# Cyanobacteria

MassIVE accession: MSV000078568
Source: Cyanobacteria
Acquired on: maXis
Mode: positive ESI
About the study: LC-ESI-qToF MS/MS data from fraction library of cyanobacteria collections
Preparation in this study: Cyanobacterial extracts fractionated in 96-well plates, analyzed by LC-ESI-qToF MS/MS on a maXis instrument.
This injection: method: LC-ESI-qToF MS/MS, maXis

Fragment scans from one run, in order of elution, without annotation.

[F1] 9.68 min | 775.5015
<peaks>
171.003, 0.025
264.267, 0.058
265.254, 0.022
282.277, 0.056
300.290, 0.025
399.250, 1.000
400.254, 0.245
401.255, 0.027
566.513, 0.033
584.521, 0.061
602.532, 0.131
603.535, 0.054
</peaks>

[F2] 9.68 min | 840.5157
<peaks>
192.976, 0.026
216.140, 0.074
216.169, 0.027
217.145, 0.026
218.142, 0.024
220.145, 0.027
226.948, 0.048
237.818, 0.027
261.181, 0.024
344.173, 0.026
362.931, 0.030
399.249, 0.096
430.908, 0.037
464.370, 0.055
464.429, 0.028
466.318, 0.025
466.531, 0.277
467.532, 0.132
467.694, 0.025
467.728, 0.030
480.554, 0.025
497.303, 0.026
507.308, 0.026
625.395, 0.089
626.380, 0.038
651.408, 0.096
652.402, 0.057
653.424, 0.036
689.493, 0.033
696.271, 0.025
721.527, 0.034
768.635, 0.027
770.882, 0.025
837.585, 0.027
838.562, 0.049
840.526, 1.000
</peaks>

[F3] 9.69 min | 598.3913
<peaks>
142.943, 0.064
158.969, 0.057
175.136, 0.071
178.120, 0.056
221.968, 0.073
223.099, 0.063
225.134, 0.053
226.948, 0.188
251.199, 0.051
262.069, 0.054
301.222, 0.063
310.283, 0.051
313.199, 0.050
326.231, 0.050
340.351, 0.073
349.238, 0.053
358.216, 0.054
362.934, 0.058
399.263, 0.050
461.262, 0.078
464.373, 0.060
473.331, 0.053
520.189, 0.054
539.167, 0.056
554.251, 0.050
559.407, 0.053
568.693, 0.064
582.418, 0.050
585.404, 0.068
595.389, 0.084
595.433, 0.063
596.360, 0.051
596.423, 0.097
596.599, 0.050
598.396, 1.000
</peaks>

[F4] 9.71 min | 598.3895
<peaks>
122.060, 0.039
158.964, 0.048
166.120, 0.037
170.075, 0.036
177.112, 0.093
178.122, 0.036
199.097, 0.041
202.000, 0.042
221.138, 0.037
226.039, 0.042
241.122, 0.036
288.187, 0.041
294.938, 0.036
323.198, 0.039
352.817, 0.038
359.147, 0.039
362.928, 0.041
374.186, 0.039
380.269, 0.049
382.181, 0.047
391.212, 0.042
399.255, 0.044
409.297, 0.042
413.871, 0.039
461.210, 0.051
461.257, 0.054
515.332, 0.038
519.458, 0.038
553.019, 0.040
587.411, 0.073
591.215, 0.044
595.344, 0.041
595.385, 0.038
595.913, 0.063
596.430, 0.140
598.395, 1.000
</peaks>

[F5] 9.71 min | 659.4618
<peaks>
124.086, 0.053
147.081, 0.045
170.080, 0.056
171.000, 0.052
200.949, 0.045
223.134, 0.065
226.951, 0.059
272.233, 0.046
285.238, 0.050
301.046, 0.052
320.865, 0.065
330.153, 0.045
331.264, 0.041
334.929, 0.040
337.169, 0.049
340.032, 0.049
356.922, 0.043
359.679, 0.040
363.171, 0.040
383.325, 0.052
456.835, 0.041
471.285, 0.048
480.427, 0.045
487.286, 0.040
498.930, 0.046
524.377, 0.046
556.450, 0.042
576.392, 0.043
597.362, 0.056
615.948, 0.047
629.593, 0.043
639.729, 0.043
647.833, 0.042
655.945, 0.047
656.370, 0.045
659.467, 1.000
</peaks>

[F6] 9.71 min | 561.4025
<peaks>
161.098, 0.070
174.029, 0.058
182.080, 0.054
184.024, 0.067
215.082, 0.081
216.889, 0.055
226.948, 0.072
254.068, 0.066
282.085, 0.054
287.170, 0.061
288.923, 0.069
289.181, 0.139
306.181, 0.067
307.188, 0.075
318.198, 0.072
332.163, 0.063
335.226, 0.052
391.086, 0.057
400.261, 0.060
406.733, 0.082
424.905, 0.048
450.997, 0.067
453.193, 0.061
466.533, 0.072
479.167, 0.060
490.829, 0.054
493.853, 0.052
497.131, 0.106
524.364, 0.058
545.204, 0.073
547.325, 0.054
558.372, 0.067
559.394, 0.191
559.511, 0.049
559.600, 0.066
561.410, 1.000
</peaks>

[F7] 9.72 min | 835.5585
<peaks>
164.922, 0.117
183.185, 0.107
216.141, 1.000
217.146, 0.129
226.950, 0.439
242.204, 0.114
242.924, 0.124
250.147, 0.160
264.067, 0.112
287.134, 0.112
288.923, 0.104
295.113, 0.107
354.373, 0.107
362.923, 0.203
369.305, 0.142
399.250, 0.122
400.237, 0.104
430.915, 0.107
437.364, 0.112
455.267, 0.112
456.295, 0.127
461.319, 0.107
464.416, 0.122
502.345, 0.117
503.344, 0.119
524.332, 0.114
565.343, 0.112
566.887, 0.107
625.394, 0.155
629.094, 0.124
700.830, 0.142
702.871, 0.317
706.912, 0.117
770.848, 0.175
773.475, 0.114
835.558, 0.317
</peaks>

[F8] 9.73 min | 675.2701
<peaks>
158.966, 0.076
200.946, 0.109
226.950, 0.090
325.150, 0.085
333.016, 0.055
353.234, 0.059
354.366, 0.072
355.190, 0.080
400.253, 0.058
437.288, 0.065
448.183, 0.066
472.897, 0.076
478.218, 0.054
492.254, 0.066
529.258, 0.061
534.956, 0.059
560.018, 0.055
566.268, 0.077
573.243, 0.077
574.211, 0.066
583.230, 0.056
584.241, 0.109
587.266, 0.127
588.265, 0.065
589.261, 0.110
589.432, 0.063
608.885, 0.081
611.428, 0.119
640.409, 0.063
641.411, 0.060
642.924, 0.085
672.248, 0.056
672.888, 0.072
673.244, 0.215
673.590, 0.092
675.278, 1.000
</peaks>

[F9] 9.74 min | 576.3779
<peaks>
110.069, 0.062
153.112, 0.045
203.064, 0.102
212.089, 0.055
289.157, 0.052
305.210, 0.060
317.162, 0.050
319.228, 0.055
322.200, 0.057
324.211, 0.050
375.897, 0.049
440.285, 0.082
451.927, 0.065
456.899, 0.050
473.300, 0.048
484.015, 0.068
505.207, 0.047
506.268, 0.050
528.335, 0.053
532.350, 0.047
541.919, 0.050
561.309, 0.054
565.390, 0.098
565.437, 0.064
566.900, 0.063
573.296, 0.068
573.393, 0.076
573.899, 0.055
574.401, 0.086
576.381, 1.000
</peaks>

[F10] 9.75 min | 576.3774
<peaks>
137.094, 0.027
155.180, 0.024
158.964, 0.038
173.112, 0.023
192.057, 0.023
220.057, 0.023
226.950, 0.091
254.148, 0.025
255.151, 0.035
306.896, 0.024
314.245, 0.022
314.856, 0.030
361.254, 0.022
386.714, 0.021
395.229, 0.026
399.249, 0.034
520.180, 0.025
526.224, 0.025
527.298, 0.025
535.324, 0.022
537.329, 0.026
537.841, 0.023
544.006, 0.021
559.449, 0.021
565.385, 0.032
570.232, 0.023
573.895, 0.052
574.331, 0.029
574.410, 0.046
576.384, 1.000
</peaks>

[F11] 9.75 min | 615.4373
<peaks>
187.149, 0.062
216.921, 0.057
226.952, 0.071
237.137, 0.064
238.134, 0.061
243.079, 0.078
249.088, 0.062
249.188, 0.075
250.116, 0.068
270.247, 0.074
271.245, 0.052
285.847, 0.065
286.305, 0.055
295.232, 0.083
298.273, 0.067
306.205, 0.088
333.190, 0.065
340.355, 0.058
355.187, 0.112
355.986, 0.081
356.185, 0.057
357.136, 0.055
372.701, 0.064
385.197, 0.058
453.299, 0.057
497.317, 0.054
507.554, 0.065
526.023, 0.064
566.938, 0.080
576.392, 0.057
584.859, 0.083
611.101, 0.057
612.426, 0.123
613.344, 0.096
613.437, 0.099
615.439, 1.000
</peaks>

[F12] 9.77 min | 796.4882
<peaks>
200.949, 0.025
217.142, 0.029
237.183, 0.026
240.899, 0.024
345.207, 0.028
363.186, 0.026
363.334, 0.028
379.152, 0.025
390.111, 0.023
398.307, 0.029
417.247, 0.025
421.280, 0.024
421.329, 0.025
429.183, 0.025
432.098, 0.023
460.253, 0.030
492.293, 0.023
553.103, 0.026
574.259, 0.029
581.364, 0.112
582.370, 0.029
607.379, 0.104
608.389, 0.053
624.512, 0.093
625.517, 0.050
679.522, 0.028
708.119, 0.024
725.465, 0.030
749.534, 0.024
785.989, 0.028
786.630, 0.025
793.492, 0.027
793.532, 0.067
794.495, 0.042
794.547, 0.034
796.499, 1.000
</peaks>

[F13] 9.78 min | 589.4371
<peaks>
181.055, 0.008
184.888, 0.007
213.073, 0.007
214.886, 0.008
236.179, 0.008
252.875, 0.011
260.162, 0.007
276.161, 0.010
282.302, 0.008
300.856, 0.007
322.097, 0.007
322.336, 0.007
333.204, 0.025
334.196, 0.008
398.150, 0.008
436.049, 0.007
441.389, 0.007
453.867, 0.013
473.565, 0.008
521.312, 0.008
522.865, 0.008
544.883, 0.008
552.776, 0.007
554.288, 0.007
554.375, 0.023
554.881, 0.011
555.415, 0.009
573.696, 0.008
585.794, 0.010
586.396, 0.012
586.451, 0.011
586.502, 0.007
586.739, 0.008
587.341, 0.013
587.424, 0.030
589.444, 1.000
</peaks>

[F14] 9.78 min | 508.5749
<peaks>
133.091, 0.078
144.059, 0.055
195.027, 0.056
197.005, 0.060
206.170, 0.092
235.171, 0.066
238.905, 0.053
256.295, 0.055
297.809, 0.053
301.816, 0.070
306.899, 0.060
339.236, 0.072
399.243, 0.150
401.245, 0.061
439.145, 0.063
446.908, 0.076
452.732, 0.056
458.312, 0.058
460.176, 0.063
468.378, 0.072
474.297, 0.081
483.192, 0.056
504.841, 0.061
505.172, 0.055
505.317, 0.075
506.399, 0.073
506.540, 0.078
508.579, 1.000
</peaks>

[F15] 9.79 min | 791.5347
<peaks>
138.829, 0.101
148.868, 0.085
165.091, 0.074
216.142, 1.000
217.144, 0.131
218.142, 0.075
267.168, 0.074
276.263, 0.075
281.010, 0.084
315.174, 0.085
334.186, 0.075
341.167, 0.095
353.164, 0.075
367.240, 0.074
375.253, 0.072
399.249, 0.186
400.297, 0.072
411.287, 0.075
413.263, 0.275
414.273, 0.109
415.010, 0.079
415.221, 0.322
417.220, 0.141
419.321, 0.119
447.354, 0.074
492.258, 0.072
519.322, 0.072
581.364, 0.159
583.292, 0.092
607.380, 0.400
728.857, 0.079
756.507, 0.074
757.493, 0.072
758.035, 0.099
778.547, 0.087
789.548, 0.072
</peaks>

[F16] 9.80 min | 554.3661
<peaks>
60.023, 0.028
133.088, 0.028
143.162, 0.031
144.077, 0.031
145.080, 0.026
169.049, 0.028
177.109, 0.050
182.082, 0.026
201.039, 0.033
202.135, 0.031
213.151, 0.034
221.147, 0.032
240.248, 0.028
276.202, 0.040
349.108, 0.028
351.017, 0.037
367.777, 0.031
450.951, 0.044
468.266, 0.027
493.296, 0.027
509.358, 0.029
509.803, 0.028
527.988, 0.031
529.338, 0.030
531.239, 0.026
540.503, 0.028
545.757, 0.028
551.313, 0.027
551.390, 0.082
551.629, 0.054
551.756, 0.041
551.832, 0.028
551.895, 0.028
552.313, 0.031
552.387, 0.056
554.369, 1.000
</peaks>

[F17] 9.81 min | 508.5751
<peaks>
142.952, 0.041
158.964, 0.047
184.894, 0.038
186.067, 0.038
226.954, 0.039
256.303, 0.050
268.128, 0.038
268.307, 0.055
273.712, 0.054
285.810, 0.044
399.247, 0.036
413.264, 0.045
427.182, 0.055
442.874, 0.046
453.236, 0.044
465.175, 0.038
467.319, 0.038
471.363, 0.042
477.940, 0.049
491.543, 0.049
492.567, 0.051
495.198, 0.045
505.310, 0.042
506.349, 0.040
506.397, 0.042
506.568, 0.039
508.581, 1.000
</peaks>

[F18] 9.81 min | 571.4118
<peaks>
183.115, 0.032
200.954, 0.083
227.988, 0.041
237.155, 0.046
239.237, 0.036
259.027, 0.040
263.137, 0.037
269.162, 0.030
276.154, 0.044
305.095, 0.031
311.932, 0.043
329.326, 0.031
339.152, 0.039
381.283, 0.048
383.337, 0.037
392.721, 0.057
400.249, 0.030
432.922, 0.033
437.201, 0.038
465.781, 0.038
468.275, 0.036
473.084, 0.034
475.125, 0.045
500.326, 0.035
506.438, 0.031
506.837, 0.031
512.398, 0.037
540.503, 0.031
556.229, 0.038
557.488, 0.036
560.198, 0.031
568.415, 0.052
569.258, 0.034
569.315, 0.114
569.400, 0.031
571.415, 1.000
</peaks>

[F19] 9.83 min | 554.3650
<peaks>
128.952, 0.021
133.084, 0.021
272.200, 0.023
273.182, 0.019
276.213, 0.021
277.160, 0.019
277.221, 0.020
313.279, 0.020
340.355, 0.029
375.387, 0.023
418.250, 0.021
421.067, 0.020
489.441, 0.023
494.472, 0.027
509.290, 0.020
519.240, 0.021
520.692, 0.021
527.999, 0.019
530.991, 0.020
536.997, 0.037
537.495, 0.019
539.419, 0.020
543.377, 0.055
543.881, 0.050
544.389, 0.020
550.620, 0.025
551.350, 0.029
551.395, 0.025
551.635, 0.046
551.827, 0.021
551.899, 0.048
552.391, 0.054
554.372, 1.000
</peaks>

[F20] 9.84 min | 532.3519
<peaks>
142.936, 0.056
163.153, 0.066
179.143, 0.059
216.924, 0.060
221.209, 0.060
226.955, 0.077
257.189, 0.054
283.159, 0.062
297.085, 0.093
303.225, 0.054
360.358, 0.059
380.284, 0.075
395.731, 0.093
396.214, 0.075
399.249, 0.101
425.386, 0.074
446.344, 0.084
465.209, 0.065
487.822, 0.069
489.295, 0.059
495.437, 0.060
495.477, 0.065
497.313, 0.056
509.236, 0.071
511.007, 0.077
512.489, 0.080
520.193, 0.069
521.370, 0.078
522.360, 0.072
529.327, 0.099
529.488, 0.093
529.811, 0.056
530.351, 0.065
530.404, 0.096
530.488, 0.069
532.357, 1.000
</peaks>

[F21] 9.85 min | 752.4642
<peaks>
154.979, 0.034
216.142, 0.066
217.145, 0.029
218.135, 0.030
226.954, 0.036
273.185, 0.034
345.144, 0.030
345.233, 0.038
357.209, 0.042
400.254, 0.031
421.185, 0.029
429.327, 0.029
447.286, 0.048
490.299, 0.029
497.326, 0.029
509.604, 0.031
521.428, 0.036
527.192, 0.029
537.337, 0.229
538.345, 0.080
539.348, 0.047
563.353, 0.262
564.354, 0.086
574.554, 0.033
612.439, 0.032
687.888, 0.036
709.385, 0.075
710.380, 0.043
710.434, 0.030
711.369, 0.038
717.026, 0.031
748.522, 0.031
748.854, 0.031
749.477, 0.077
749.515, 0.036
752.473, 1.000
</peaks>

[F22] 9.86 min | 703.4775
<peaks>
175.885, 0.094
191.103, 0.092
226.954, 0.107
261.911, 0.105
277.206, 0.111
278.171, 0.114
299.074, 0.092
309.137, 0.096
321.200, 0.111
332.286, 0.100
339.712, 0.096
348.249, 0.164
362.929, 0.166
370.250, 0.096
373.281, 0.098
404.180, 0.103
411.352, 0.105
423.721, 0.114
425.887, 0.094
430.915, 0.288
435.280, 0.133
439.150, 0.090
500.112, 0.122
528.495, 0.090
566.885, 0.092
590.484, 0.096
616.444, 0.148
617.446, 0.205
642.493, 0.096
646.445, 0.107
666.867, 0.094
686.542, 0.111
701.424, 0.096
701.503, 0.142
701.520, 0.109
703.485, 1.000
</peaks>

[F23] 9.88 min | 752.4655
<peaks>
209.008, 0.030
217.144, 0.029
218.131, 0.028
237.219, 0.031
244.168, 0.031
257.121, 0.033
285.248, 0.027
319.227, 0.056
364.167, 0.029
373.227, 0.028
378.253, 0.027
378.311, 0.031
380.412, 0.031
425.205, 0.027
456.349, 0.027
466.530, 0.029
497.099, 0.031
526.264, 0.029
537.339, 0.097
538.342, 0.037
539.334, 0.060
552.442, 0.028
553.383, 0.031
556.411, 0.027
563.355, 0.239
564.356, 0.116
596.319, 0.029
615.407, 0.027
653.456, 0.043
672.412, 0.031
679.401, 0.038
692.458, 0.063
712.371, 0.028
748.067, 0.029
750.484, 0.033
752.473, 1.000
</peaks>

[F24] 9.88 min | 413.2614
<peaks>
153.050, 0.082
158.191, 0.070
246.925, 0.069
273.106, 0.095
341.238, 0.049
361.389, 0.055
371.158, 0.124
374.862, 0.080
375.113, 0.069
382.802, 0.055
386.435, 0.080
390.220, 0.079
393.264, 0.060
395.228, 0.063
399.381, 0.053
410.436, 0.075
410.471, 0.253
411.251, 0.049
411.313, 0.159
411.364, 0.055
411.478, 0.297
413.265, 1.000
</peaks>

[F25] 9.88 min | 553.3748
<peaks>
117.032, 0.063
139.070, 0.057
140.147, 0.072
142.940, 0.056
148.935, 0.059
155.107, 0.064
171.101, 0.082
184.885, 0.060
217.149, 0.059
272.202, 0.061
275.198, 0.056
277.214, 0.104
295.232, 0.076
296.232, 0.083
301.214, 0.079
305.248, 0.056
315.003, 0.060
315.095, 0.053
340.350, 0.070
380.361, 0.063
386.280, 0.071
400.276, 0.064
415.280, 0.055
417.289, 0.074
464.526, 0.056
501.354, 0.064
528.503, 0.059
528.970, 0.055
549.807, 0.063
550.620, 0.068
551.336, 0.213
551.464, 0.060
551.633, 0.154
553.378, 1.000
</peaks>

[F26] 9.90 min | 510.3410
<peaks>
166.088, 0.036
232.130, 0.039
282.307, 0.044
283.171, 0.038
284.344, 0.045
329.242, 0.037
336.805, 0.042
373.714, 0.043
379.247, 0.045
383.187, 0.035
400.243, 0.034
413.272, 0.088
413.305, 0.044
415.251, 0.035
443.861, 0.039
469.251, 0.037
470.234, 0.037
479.440, 0.036
482.835, 0.034
492.446, 0.040
499.367, 0.070
504.123, 0.057
505.675, 0.039
507.308, 0.036
507.794, 0.051
507.868, 0.049
508.224, 0.044
508.296, 0.048
508.361, 0.065
508.444, 0.044
508.581, 0.944
508.795, 0.041
510.342, 1.000
</peaks>

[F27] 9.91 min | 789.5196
<peaks>
174.941, 0.039
182.100, 0.040
187.146, 0.042
226.952, 0.070
281.198, 0.036
285.116, 0.035
287.124, 0.044
289.223, 0.035
307.193, 0.036
315.197, 0.038
324.224, 0.035
345.213, 0.047
361.177, 0.037
399.250, 1.000
400.255, 0.234
410.462, 0.042
411.306, 0.037
412.250, 0.035
413.266, 0.924
413.332, 0.037
414.269, 0.317
429.247, 0.035
430.373, 0.040
440.283, 0.046
447.912, 0.040
452.361, 0.037
466.221, 0.036
500.417, 0.037
674.295, 0.038
715.479, 0.036
757.515, 0.097
758.020, 0.060
775.498, 0.040
786.056, 0.079
786.506, 0.058
787.996, 0.038
</peaks>

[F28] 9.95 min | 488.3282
<peaks>
144.065, 0.040
197.130, 0.045
205.064, 0.058
225.069, 0.038
226.947, 0.055
253.287, 0.040
282.873, 0.041
287.139, 0.048
301.787, 0.043
318.150, 0.046
329.187, 0.058
411.241, 0.049
413.268, 0.185
414.264, 0.045
437.236, 0.038
449.275, 0.045
451.253, 0.046
451.447, 0.047
470.799, 0.056
473.350, 0.044
477.335, 0.057
478.821, 0.066
485.335, 0.035
485.390, 0.041
485.844, 0.059
486.329, 0.040
486.660, 0.040
488.330, 1.000
</peaks>

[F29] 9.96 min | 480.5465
<peaks>
145.101, 0.042
177.111, 0.034
181.079, 0.034
199.087, 0.028
207.136, 0.029
228.270, 0.038
240.136, 0.033
251.258, 0.036
255.283, 0.031
276.113, 0.035
289.203, 0.034
302.672, 0.031
319.219, 0.033
329.241, 0.033
359.239, 0.036
369.116, 0.033
389.865, 0.032
396.018, 0.032
397.271, 0.044
413.262, 0.119
414.272, 0.071
414.383, 0.034
436.255, 0.036
447.406, 0.031
469.565, 0.038
478.321, 0.023
478.359, 0.030
480.549, 1.000
</peaks>

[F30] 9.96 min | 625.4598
<peaks>
97.064, 0.103
137.096, 0.085
142.937, 0.087
154.034, 0.096
163.145, 0.133
198.016, 0.083
235.130, 0.105
254.286, 0.127
259.173, 0.090
281.893, 0.090
285.008, 0.092
289.193, 0.124
297.059, 0.111
321.253, 0.090
323.146, 0.094
332.811, 0.100
356.905, 0.094
367.039, 0.096
420.882, 0.107
469.871, 0.085
478.781, 0.122
494.364, 0.090
494.452, 0.096
499.282, 0.105
511.112, 0.107
543.641, 0.087
590.404, 0.092
600.270, 0.087
605.459, 0.109
605.743, 0.085
607.419, 0.144
612.491, 0.087
622.411, 0.157
623.120, 0.103
623.526, 0.085
625.465, 1.000
</peaks>

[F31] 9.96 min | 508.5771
<peaks>
125.103, 0.054
187.094, 0.043
201.038, 0.039
204.942, 0.038
226.947, 0.066
227.954, 0.054
228.188, 0.039
242.284, 0.047
243.282, 0.039
256.298, 0.042
270.317, 0.044
308.891, 0.040
342.195, 0.048
347.253, 0.046
358.674, 0.064
397.231, 0.041
401.837, 0.047
409.339, 0.040
413.255, 0.062
431.195, 0.039
437.257, 0.039
438.160, 0.037
442.863, 0.043
445.266, 0.043
454.314, 0.059
479.457, 0.038
498.371, 0.044
499.362, 0.041
505.410, 0.043
505.764, 0.043
506.321, 0.057
508.578, 1.000
</peaks>

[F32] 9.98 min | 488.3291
<peaks>
216.920, 0.034
218.188, 0.035
232.134, 0.039
265.964, 0.039
286.893, 0.035
288.912, 0.049
313.338, 0.053
331.295, 0.041
351.191, 0.041
351.710, 0.076
370.272, 0.038
389.335, 0.040
413.264, 0.232
414.264, 0.035
423.322, 0.035
424.396, 0.039
433.827, 0.044
440.317, 0.042
445.233, 0.035
447.393, 0.034
448.097, 0.039
451.278, 0.035
485.287, 0.045
485.336, 0.075
485.499, 0.036
485.533, 0.037
485.778, 0.040
485.809, 0.040
486.213, 0.040
486.329, 0.048
488.330, 1.000
</peaks>

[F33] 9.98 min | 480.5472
<peaks>
135.118, 0.041
140.012, 0.041
140.031, 0.038
155.964, 0.056
193.210, 0.038
231.210, 0.038
240.269, 0.038
242.276, 0.040
256.298, 0.037
258.277, 0.038
294.698, 0.040
297.928, 0.038
349.240, 0.045
384.048, 0.034
413.267, 0.204
414.262, 0.063
415.283, 0.035
434.134, 0.040
440.267, 0.035
445.287, 0.035
464.405, 0.037
472.740, 0.040
478.314, 0.038
478.529, 0.065
480.549, 1.000
</peaks>

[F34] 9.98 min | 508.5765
<peaks>
129.085, 0.065
142.959, 0.067
144.936, 0.060
193.191, 0.062
210.148, 0.074
218.915, 0.061
219.139, 0.061
252.031, 0.071
254.279, 0.055
256.268, 0.061
256.318, 0.051
257.309, 0.065
262.223, 0.068
271.310, 0.073
277.069, 0.054
282.321, 0.076
309.181, 0.061
371.172, 0.054
413.266, 0.170
413.323, 0.052
429.333, 0.055
441.340, 0.060
443.044, 0.073
460.148, 0.060
467.356, 0.058
470.312, 0.061
490.524, 0.067
492.541, 0.051
499.336, 0.060
506.404, 0.060
506.574, 0.067
508.580, 1.000
</peaks>

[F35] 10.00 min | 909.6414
<peaks>
133.083, 0.056
151.026, 0.060
161.057, 0.062
226.950, 0.235
252.964, 0.056
317.959, 0.062
362.919, 0.060
369.296, 0.057
395.172, 0.064
414.829, 0.057
430.910, 0.081
494.556, 0.061
501.246, 0.062
516.413, 0.058
519.443, 0.065
520.577, 0.069
522.596, 0.690
523.473, 0.058
523.597, 0.242
524.597, 0.129
526.592, 0.058
532.150, 0.056
540.875, 0.071
565.255, 0.064
575.349, 0.061
611.438, 0.062
634.944, 0.067
683.374, 0.067
713.649, 0.057
748.463, 0.058
770.842, 0.068
840.570, 0.065
879.604, 0.064
888.852, 0.061
907.710, 0.061
909.645, 1.000
</peaks>

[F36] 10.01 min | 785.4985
<peaks>
158.960, 0.062
221.979, 0.094
226.949, 0.057
309.917, 0.060
315.153, 0.058
324.249, 0.061
353.294, 0.058
394.432, 0.061
395.313, 0.062
399.251, 0.652
399.324, 0.057
400.252, 0.196
413.162, 0.060
413.265, 1.000
414.269, 0.141
430.910, 0.071
430.939, 0.142
453.174, 0.062
471.335, 0.061
498.878, 0.065
508.606, 0.070
510.879, 0.071
592.830, 0.067
605.469, 0.058
608.563, 0.074
649.310, 0.061
705.544, 0.060
708.513, 0.061
745.564, 0.065
749.966, 0.068
765.573, 0.067
781.512, 0.084
782.479, 0.107
782.568, 0.142
783.500, 0.143
785.500, 0.410
</peaks>

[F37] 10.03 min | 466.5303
<peaks>
111.115, 0.038
150.027, 0.049
188.108, 0.048
214.252, 0.036
221.140, 0.039
242.285, 0.030
243.282, 0.036
260.113, 0.041
265.069, 0.045
325.167, 0.043
330.250, 0.043
339.041, 0.036
399.255, 0.029
400.243, 0.040
420.964, 0.037
423.790, 0.037
424.757, 0.045
425.331, 0.045
428.287, 0.036
433.309, 0.033
440.380, 0.031
455.324, 0.044
463.319, 0.046
463.354, 0.040
464.292, 0.053
464.378, 0.049
466.534, 1.000
</peaks>

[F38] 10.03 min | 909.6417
<peaks>
158.967, 0.066
216.919, 0.045
226.958, 0.047
249.146, 0.051
282.087, 0.044
299.118, 0.048
340.126, 0.050
371.149, 0.044
399.169, 0.045
413.266, 0.046
428.135, 0.061
430.914, 0.048
453.297, 0.047
456.281, 0.047
469.824, 0.053
495.196, 0.048
520.563, 0.045
522.513, 0.057
522.596, 0.704
523.370, 0.045
523.598, 0.226
526.238, 0.054
555.233, 0.044
559.371, 0.047
674.414, 0.050
687.270, 0.044
702.851, 0.062
777.523, 0.047
792.257, 0.045
838.843, 0.045
887.411, 0.051
889.007, 0.047
905.853, 0.046
906.688, 0.079
907.633, 0.046
909.646, 1.000
</peaks>

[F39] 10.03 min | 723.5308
<peaks>
127.108, 0.072
155.180, 0.059
158.963, 0.062
226.951, 0.071
239.184, 0.060
307.899, 0.068
325.213, 0.069
337.107, 0.080
337.142, 0.063
361.241, 0.089
413.261, 0.187
416.891, 0.065
441.416, 0.059
443.207, 0.069
450.248, 0.066
477.264, 0.065
533.161, 0.072
574.446, 0.084
592.448, 0.226
609.442, 0.062
623.460, 0.089
635.370, 0.060
671.482, 0.078
680.448, 0.077
680.983, 0.075
685.435, 0.198
691.246, 0.063
692.885, 0.062
705.518, 0.096
707.486, 0.080
720.401, 0.060
720.495, 0.071
720.604, 0.062
721.487, 0.146
721.555, 0.156
723.540, 1.000
</peaks>

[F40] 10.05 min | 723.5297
<peaks>
158.965, 0.073
181.122, 0.057
211.038, 0.076
265.082, 0.057
274.146, 0.061
313.271, 0.068
326.223, 0.057
331.897, 0.057
332.234, 0.057
334.160, 0.073
336.185, 0.065
337.266, 0.061
342.218, 0.062
347.294, 0.057
387.104, 0.069
413.268, 0.074
414.277, 0.118
415.271, 0.060
430.208, 0.062
430.915, 0.059
451.309, 0.059
479.261, 0.070
514.525, 0.068
592.449, 0.096
593.450, 0.059
609.526, 0.060
610.435, 0.090
610.494, 0.059
624.478, 0.061
657.438, 0.061
685.455, 0.105
719.479, 0.064
719.820, 0.059
720.496, 0.059
721.487, 0.164
723.535, 1.000
</peaks>
